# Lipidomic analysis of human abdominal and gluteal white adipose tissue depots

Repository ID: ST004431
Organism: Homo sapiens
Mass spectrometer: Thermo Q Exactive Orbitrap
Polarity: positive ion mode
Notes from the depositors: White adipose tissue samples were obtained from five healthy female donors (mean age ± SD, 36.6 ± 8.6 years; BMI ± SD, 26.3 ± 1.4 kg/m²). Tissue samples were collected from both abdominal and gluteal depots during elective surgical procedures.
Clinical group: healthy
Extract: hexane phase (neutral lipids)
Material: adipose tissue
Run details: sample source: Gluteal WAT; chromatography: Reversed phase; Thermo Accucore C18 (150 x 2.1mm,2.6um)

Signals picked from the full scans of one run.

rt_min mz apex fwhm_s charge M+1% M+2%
0.76 388.255 4.3e6 8 - - -
0.76 432.281 2.6e6 8 - - -
0.76 327.202 1.8e6 11 - - -
0.76 476.307 1.6e6 8 - - -
0.81 257.163 1.0e7 8 - - -
0.81 300.202 1.0e7 8 - - -
0.81 283.176 9.9e6 8 - - -
0.81 344.228 7.7e6 8 - - -
0.85 318.153 1.1e7 8 - - -
0.85 314.218 3.3e6 8 - - -
0.85 328.197 3.0e6 8 - - -
0.85 251.176 2.6e6 11 - - -
0.85 358.244 2.2e6 8 - - -
0.85 284.171 1.6e6 11 - - -
0.90 251.186 4.2e6 11 1 13 -
1.03 274.274 1.6e7 11 - - -
1.03 552.412 4.3e6 11 1 32 6
1.03 508.386 4.1e6 11 1 28 5
1.03 596.438 4.0e6 11 1 34 6
1.03 640.464 3.2e6 14 1 35 9
1.03 464.359 3.2e6 11 1 28 4
1.03 272.259 2.8e6 11 1 16 -
1.03 406.281 2.7e6 13 1 20 3
1.03 684.491 2.4e6 14 - - -
1.03 420.333 2.1e6 11 1 22 -
1.03 300.290 1.6e6 13 1 20 -
1.39 320.207 5.7e6 8 - - -
1.39 325.162 1.8e6 8 - - -
1.48 294.207 6.9e7 11 1 19 2
1.48 322.238 3.4e7 11 1 20 2
1.48 277.180 8.3e6 11 1 18 -
1.48 315.136 3.0e6 11 1 18 -
1.48 308.222 2.5e6 11 1 23 -
1.48 299.162 2.5e6 11 1 16 -
1.57 267.196 3.2e6 11 1 16 -
1.83 301.141 6.0e6 11 1 18 -
1.83 279.160 3.4e6 11 1 18 -
1.88 399.251 5.6e6 11 1 19 -
2.28 546.401 1.8e6 16 1 34 6
2.36 502.375 3.8e6 16 1 30 6
2.41 458.349 4.4e6 16 1 28 4
2.50 414.322 3.8e6 16 1 26 4
2.54 370.296 2.2e6 16 1 21 3
2.59 343.204 4.8e6 11 1 19 -
3.34 714.470 7.7e6 11 1 46 11
3.34 719.425 3.2e6 11 1 42 -
3.34 735.399 2.8e6 11 1 43 -
3.34 742.501 1.8e6 11 1 47 -
3.38 674.464 7.9e6 13 1 44 11
3.38 695.393 1.7e6 13 1 42 14
3.43 679.419 2.4e6 13 1 45 10
3.52 315.253 2.6e6 11 1 20 -
3.74 440.411 2.3e6 19 1 30 -
3.87 404.301 8.9e6 11 1 23 -
3.87 409.257 4.3e6 11 1 23 -
3.87 432.333 3.8e6 11 1 25 -
3.87 271.191 1.7e6 11 - - -
3.87 425.231 1.6e6 11 - - -
4.18 406.281 2.0e6 347 1 22 -
4.40 383.205 4.4e6 448 - - -
5.03 659.483 1.7e6 75 - - -
5.12 637.469 2.0e6 72 2 71 -
5.17 468.442 3.2e6 13 1 33 6
5.21 448.322 2.3e6 11 1 35 -
5.21 593.443 2.2e6 72 2 76 -
5.30 571.430 2.4e6 67 2 61 -
5.34 284.295 2.8e6 13 1 18 -
5.34 549.417 2.2e6 69 2 58 -
5.39 527.404 1.8e6 67 1 21 -
5.43 615.456 2.2e6 72 1 28 -
5.48 950.637 3.0e6 11 1 61 -
5.52 391.285 3.1e7 27 1 26 -
5.52 413.267 2.1e7 51 1 27 4
5.52 436.343 1.4e7 51 1 28 5
5.52 429.241 4.1e6 59 1 24 6
5.70 371.316 5.0e7 11 1 23 3
5.70 393.298 3.6e7 11 1 24 3
5.70 416.374 1.8e7 11 1 26 -
5.70 388.343 7.9e6 11 1 23 -
5.70 409.272 4.2e6 11 1 22 -
5.70 259.191 1.6e6 11 - - -
5.74 550.390 1.8e6 8 1 42 -
5.92 368.426 4.4e6 64 1 27 -
6.01 934.642 2.3e7 11 1 63 22
6.01 955.570 7.7e6 11 1 61 27
6.01 939.597 7.4e6 11 1 60 22
6.01 962.672 4.0e6 11 1 64 -
6.23 441.298 2.7e6 54 1 28 4
6.32 419.316 3.1e6 51 1 26 4
6.45 503.330 1.3e7 11 1 33 -
6.45 548.388 5.1e6 8 1 36 -
6.45 520.356 4.0e6 8 1 33 -
6.45 525.311 1.7e6 8 - - -
6.68 312.327 1.7e6 19 1 22 -
6.81 433.332 2.6e6 29 1 29 5
6.81 455.314 2.0e6 29 1 30 5
6.86 488.396 7.1e6 38 1 30 5
6.86 516.427 3.1e6 38 1 33 5
6.90 493.351 4.0e6 38 1 30 5
7.08 647.423 1.8e6 11 1 47 -
7.26 492.406 1.0e7 40 1 33 6
7.30 469.330 2.2e7 37 1 31 5
7.30 485.304 4.9e6 24 1 31 6
7.48 469.365 2.6e6 13 1 36 -
7.52 429.374 2.4e6 11 1 33 -
7.61 447.348 2.7e7 37 1 31 5
7.61 461.364 2.8e6 32 1 34 -
7.79 483.345 3.2e6 32 1 31 5
8.01 537.356 1.9e6 21 1 30 7
8.05 516.427 9.6e6 24 1 33 6
8.05 521.382 5.9e6 24 1 32 6
8.05 544.458 2.9e6 24 1 35 6
8.14 429.374 4.7e6 19 1 31 5
8.37 531.409 2.0e6 21 1 33 7
8.37 553.391 1.9e6 19 1 32 5
8.41 950.804 2.3e6 13 1 65 21
8.41 955.759 1.8e6 13 1 62 20
8.63 1194.821 5.0e6 11 1 80 33
8.90 429.374 3.6e6 19 1 32 5
9.30 544.458 9.5e6 24 1 35 7
9.30 549.414 5.8e6 19 1 34 7
9.30 572.490 2.3e6 21 1 37 7
9.48 445.368 3.3e6 16 1 32 -
9.52 430.381 1.7e7 13 1 29 4
9.52 429.374 6.4e6 13 - - -
9.52 452.363 5.9e6 16 1 30 5
9.52 468.337 1.8e6 16 1 27 -
9.79 385.347 5.5e6 13 1 29 4
10.37 490.427 3.1e6 19 1 37 6
10.37 369.352 1.9e6 13 1 31 -
10.54 582.510 2.2e6 27 - - -
10.59 685.435 7.2e7 19 1 48 12
10.59 708.512 5.3e7 21 1 49 13
10.59 701.410 1.1e7 21 1 48 16
10.59 726.462 5.0e6 16 1 50 11
10.59 572.489 1.9e6 21 1 42 9
10.63 663.455 4.5e8 13 1 45 11
10.63 680.481 3.3e8 13 1 47 11
10.63 723.511 1.8e7 11 1 49 15
10.63 694.496 5.7e6 21 1 45 11
10.63 764.574 4.1e6 16 1 44 10
10.68 610.185 5.8e6 13 - - -
10.68 611.186 3.8e6 13 - - -
10.68 612.183 2.4e6 13 1 37 13
10.81 608.526 3.0e6 13 1 42 -
11.03 634.542 2.0e6 21 1 43 -
11.12 537.396 1.9e7 16 1 34 4
11.12 532.441 9.2e6 16 1 34 4
11.12 560.472 3.2e6 16 1 37 5
11.12 515.414 3.1e6 16 - - -
11.12 553.370 2.5e6 16 1 34 9
11.74 537.537 8.8e6 16 1 38 7
11.74 559.518 5.6e6 13 1 39 8
11.79 684.204 9.7e6 13 1 66 49
12.01 679.432 1.4e7 11 1 48 12
12.01 724.490 6.1e6 11 1 50 13
12.01 717.388 2.9e6 11 1 51 18
12.05 589.481 6.7e6 16 1 41 9
12.05 584.526 5.0e6 16 1 38 9
12.10 563.466 2.0e6 13 1 36 -
12.19 636.557 1.6e7 13 1 44 11
12.19 641.512 1.0e7 13 1 42 9
12.19 657.487 2.1e6 13 1 41 -
12.28 610.542 1.4e7 13 1 42 -
12.28 615.497 1.2e7 13 1 41 9
12.32 624.237 9.2e6 13 1 59 40
12.32 383.205 3.5e6 181 - - -
12.32 631.470 2.0e6 13 1 40 -
12.94 548.505 4.7e7 13 1 39 8
12.94 569.434 1.4e7 16 1 39 10
12.94 576.536 3.9e6 16 1 43 8
12.94 553.460 3.7e6 16 1 40 9
12.94 475.416 3.3e6 13 1 33 -
12.99 758.223 7.0e6 13 1 73 55
13.07 413.267 4.0e6 181 1 26 -
13.34 587.550 6.8e6 13 1 39 8
13.34 610.626 1.9e6 13 1 39 9
13.39 638.573 2.2e7 11 1 44 10
13.39 643.528 1.8e7 11 1 42 10
13.39 565.568 1.6e7 16 1 40 8
13.39 659.502 2.8e6 11 1 48 -
13.39 339.290 2.1e6 19 1 23 -
13.48 617.512 2.5e7 13 1 41 10
13.48 612.557 1.9e7 13 1 42 9
13.48 633.486 4.1e6 13 1 38 -
13.48 662.572 2.2e6 13 1 49 -
13.48 667.528 1.7e6 13 1 46 26
13.61 698.256 1.5e7 11 1 69 50
13.61 591.497 2.2e6 13 1 41 -
13.79 680.584 7.8e6 13 1 46 13
13.79 391.285 6.5e6 247 1 27 -
13.79 628.552 2.0e6 35 1 43 9
13.83 654.568 4.0e6 21 1 45 12
13.88 792.673 1.8e6 27 1 56 -
13.92 578.588 2.4e6 13 1 42 -
13.92 706.599 2.2e6 29 1 48 -
14.05 766.657 2.0e6 29 1 50 15
14.14 832.241 3.2e6 11 1 75 63
14.19 647.460 1.6e8 13 1 46 11
14.68 413.267 4.0e6 142 1 27 5
14.77 772.275 1.0e7 11 1 75 60
14.81 682.599 5.3e6 45 1 47 13
14.81 687.555 3.5e6 48 1 45 11
14.86 656.583 2.9e6 19 1 43 12
14.86 661.539 1.8e6 19 1 43 10
14.95 593.599 5.0e6 13 1 41 10
14.95 632.635 2.8e6 13 1 49 11
14.95 615.581 2.6e6 13 1 43 9
14.95 645.544 1.7e6 11 1 42 -
14.95 640.589 1.6e6 13 1 44 -
15.08 708.615 8.9e6 32 1 51 15
15.08 713.570 5.9e6 32 1 46 13
15.26 734.630 6.2e6 27 1 49 21
15.26 739.586 3.9e6 27 1 49 12
15.26 760.646 3.8e6 27 1 56 24
15.26 765.601 2.5e6 24 1 49 13
15.35 606.619 5.0e6 11 1 44 10
15.35 628.601 2.0e6 11 1 43 -
15.44 786.662 3.2e6 21 1 52 -
15.44 791.617 2.0e6 24 1 54 -
15.79 846.294 7.0e6 13 1 84 69
16.02 838.748 2.0e6 43 1 55 17
16.02 620.635 1.6e6 13 1 48 -
16.11 710.630 3.2e7 35 1 49 13
16.11 715.585 1.5e7 19 1 48 13
16.11 731.559 2.8e6 19 1 47 17
16.15 689.570 6.4e6 16 1 44 10
16.15 739.660 1.7e6 35 1 24 -
16.20 684.614 1.5e7 19 1 47 12
16.20 862.750 7.7e6 30 1 59 -
16.20 867.705 5.6e6 25 1 62 -
16.20 932.791 2.3e6 22 1 64 32
16.20 812.678 2.0e6 43 1 58 -
16.24 914.781 7.1e6 33 1 64 -
16.24 919.737 5.1e6 33 1 64 -
16.24 906.775 3.3e6 22 1 64 24
16.24 838.692 1.8e6 41 1 62 -
16.29 764.670 7.3e6 36 1 30 8
16.29 836.734 3.7e6 22 1 57 -
16.29 783.591 3.3e6 38 1 53 -
16.29 841.689 2.4e6 22 1 61 -
16.29 769.623 2.2e6 38 1 18 -
16.38 741.601 1.9e7 27 1 48 13
16.38 888.765 1.1e7 38 1 61 -
16.38 893.721 7.9e6 33 1 59 -
16.38 757.575 3.6e6 30 1 51 20
16.43 736.646 5.1e7 27 1 50 15
16.47 788.677 4.1e7 22 1 54 18
16.47 793.632 1.5e7 22 1 53 16
16.47 809.607 3.4e6 22 1 56 19
16.61 762.661 4.2e7 38 1 53 -
16.61 814.693 3.3e7 22 1 58 -
16.61 767.616 1.6e7 38 1 52 -
16.61 634.650 3.9e6 11 1 46 11
16.65 819.648 1.2e7 25 1 57 -
16.65 835.622 3.0e6 25 1 57 -
16.70 812.677 2.3e6 16 1 58 -
16.75 724.646 7.2e6 22 1 48 13
16.75 920.312 5.3e6 11 1 90 75
16.79 729.601 3.2e6 22 1 49 15
16.84 776.677 6.4e6 48 1 56 -
16.84 781.633 2.8e6 30 1 56 14
16.84 698.630 2.8e6 19 1 46 13
16.88 755.617 3.1e6 33 1 50 15
16.93 750.661 7.0e6 38 1 52 -
16.97 840.708 1.9e7 56 1 58 -
16.97 845.664 7.5e6 38 1 57 20
16.97 897.749 7.1e6 32 1 54 17
16.97 861.637 1.8e6 38 1 60 -
17.02 897.695 4.8e6 16 1 61 23
17.02 699.596 4.7e6 13 1 46 12
17.02 869.721 4.3e6 32 1 59 -
17.02 721.578 2.3e6 13 1 49 -
17.06 866.778 5.9e6 29 1 53 16
17.06 871.679 5.1e6 30 1 62 23
17.06 923.765 4.1e6 32 1 53 17
17.06 871.735 3.4e6 19 1 56 14
17.06 807.648 1.7e6 30 1 52 -
17.20 916.797 2.3e7 18 1 62 -
17.20 921.752 1.1e7 19 1 59 -
17.20 802.692 5.7e6 32 1 57 -
17.20 838.749 2.5e6 26 1 56 -
17.24 769.632 3.0e7 32 1 53 14
17.24 785.607 5.5e6 32 1 48 18
17.24 828.708 3.4e6 50 1 62 -
17.28 866.724 2.2e7 40 1 60 -
17.28 743.617 2.1e7 18 1 48 13
17.28 895.736 1.5e7 21 1 54 -
17.28 759.591 3.2e6 18 1 46 19
17.28 521.458 1.8e6 16 1 35 -
17.33 738.662 1.9e8 18 1 50 14
17.33 890.781 4.4e7 18 1 60 -
17.33 795.648 3.1e7 29 1 56 15
17.33 811.622 6.1e6 29 1 53 18
17.33 493.426 1.9e6 16 1 34 -
17.33 519.441 1.7e6 26 1 48 -
17.37 790.693 3.6e8 24 1 54 16
17.37 892.739 2.2e7 42 1 65 -
17.42 717.601 5.9e6 18 1 49 16
17.42 878.779 2.1e6 39 - - -
17.42 467.410 1.8e6 16 1 35 -
17.46 764.677 2.7e8 32 1 52 15
17.46 712.646 7.3e7 16 1 48 12
17.46 816.629 2.5e6 29 1 57 16
17.46 816.645 1.8e6 31 1 44 22
17.46 930.813 1.7e6 16 1 64 -
17.46 834.717 1.7e6 37 1 55 -
17.50 816.708 3.5e8 31 1 57 18
17.50 821.663 3.0e7 34 1 53 16
17.50 864.765 9.9e6 48 1 62 -
17.50 837.638 6.0e6 34 1 63 25
17.50 800.677 2.0e6 13 1 56 -
17.50 932.829 1.9e6 16 1 49 -
17.50 889.650 1.7e6 21 1 47 -
17.55 918.755 1.9e7 34 1 70 -
17.55 854.724 3.8e6 37 1 56 -
17.55 994.330 3.4e6 13 1 81 93
17.55 842.807 1.8e6 29 1 59 -
17.55 923.710 1.8e6 31 1 64 -
17.59 842.724 2.8e8 29 1 58 -
17.59 880.717 3.1e7 13 1 66 23
17.59 847.679 2.5e7 29 1 58 -
17.59 863.654 5.4e6 29 1 55 -
17.59 904.795 3.0e6 31 1 70 -
17.59 885.671 2.5e6 10 1 62 -
17.59 863.692 1.9e6 10 1 68 35
17.63 906.810 2.0e6 26 1 59 17
17.72 868.740 2.6e8 39 1 61 -
17.72 889.669 5.1e6 34 - - -
17.72 842.657 1.9e6 24 - - -
17.72 860.733 1.6e6 45 1 58 -
17.77 912.766 1.7e6 26 1 67 -
17.81 840.709 1.0e7 13 1 59 -
17.85 894.755 2.4e8 31 1 61 22
17.85 778.693 5.4e7 26 1 54 16
17.90 752.677 4.2e7 18 1 51 13
17.90 830.724 4.2e7 34 1 60 19
17.90 899.710 2.2e7 26 1 67 22
17.90 915.684 4.9e6 26 1 64 -
17.90 757.633 4.7e6 16 1 52 15
17.90 886.746 2.2e6 50 1 51 -
17.90 944.826 1.8e6 34 1 64 -
17.94 804.709 6.6e7 26 1 55 17
17.94 944.771 1.2e7 21 1 66 -
17.94 920.825 1.2e7 16 1 57 20
17.94 835.679 4.8e6 26 1 55 19
17.98 809.664 7.8e6 21 1 58 16
17.98 783.648 5.6e6 26 1 54 -
17.98 924.772 3.4e6 26 1 82 -
18.03 873.695 2.3e7 37 1 62 22
18.03 726.662 1.4e7 13 1 49 13
18.03 890.672 3.2e6 34 - - -
18.03 880.739 3.0e6 31 1 55 -
18.03 884.734 2.2e6 18 1 54 -
18.03 731.618 1.7e6 16 1 57 -
18.07 925.725 4.4e6 23 1 64 -
18.07 861.696 3.5e6 16 1 60 21
18.11 856.740 3.0e7 31 1 60 -
18.11 892.797 1.9e7 26 1 58 50
18.11 970.787 2.0e6 29 1 66 -
18.11 906.755 1.7e6 42 1 77 -
18.16 918.812 1.7e7 29 1 66 -
18.16 897.765 1.2e7 37 1 30 26
18.16 910.749 1.8e6 16 1 76 -
18.24 823.679 4.6e7 29 1 57 17
18.24 882.754 1.7e7 16 1 60 -
18.24 839.653 8.0e6 21 1 52 22
18.24 923.774 6.7e6 39 - - -
18.24 891.667 3.4e6 18 - - -
18.24 866.778 2.6e6 21 1 51 -
18.29 920.771 7.6e7 34 1 63 -
18.29 813.638 4.1e6 18 1 55 20
18.29 575.505 3.1e6 13 1 41 -
18.29 862.748 2.3e6 16 1 70 -
18.33 792.709 8.3e8 29 1 55 16
18.33 797.664 2.8e7 26 1 51 19
18.33 547.473 7.2e6 26 1 41 -
18.33 493.426 3.9e6 21 - - -
18.33 932.829 2.8e6 13 1 79 -
18.37 844.672 7.4e6 24 1 54 23
18.37 865.667 5.1e6 24 1 61 25
18.37 917.678 2.1e6 21 1 66 -
18.42 844.740 1.3e9 34 1 59 18
18.42 849.695 3.5e7 37 1 58 23
18.42 818.644 8.0e6 31 1 61 -
18.42 818.661 6.8e6 26 1 47 -
18.42 521.457 6.2e6 21 1 36 -
18.42 573.488 3.2e6 21 1 38 -
18.42 519.441 3.1e6 29 - - -
18.42 836.736 2.7e6 16 1 59 -
18.42 549.489 2.7e6 13 - - -
18.42 601.521 1.8e6 16 - - -
18.42 550.493 1.7e6 10 - - -
18.42 801.696 1.6e6 29 - - -
18.46 818.724 1.3e9 31 1 56 17
18.46 766.693 4.1e8 16 1 53 14
18.46 771.648 1.2e7 16 1 51 16
18.46 906.808 2.8e6 16 1 65 -
18.51 818.851 1.6e6 29 - - -
18.55 495.442 3.4e6 13 1 31 -
